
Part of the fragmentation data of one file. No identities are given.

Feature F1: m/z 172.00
63.000 = 999 / 89.000 = 125 / 122.000 = 200
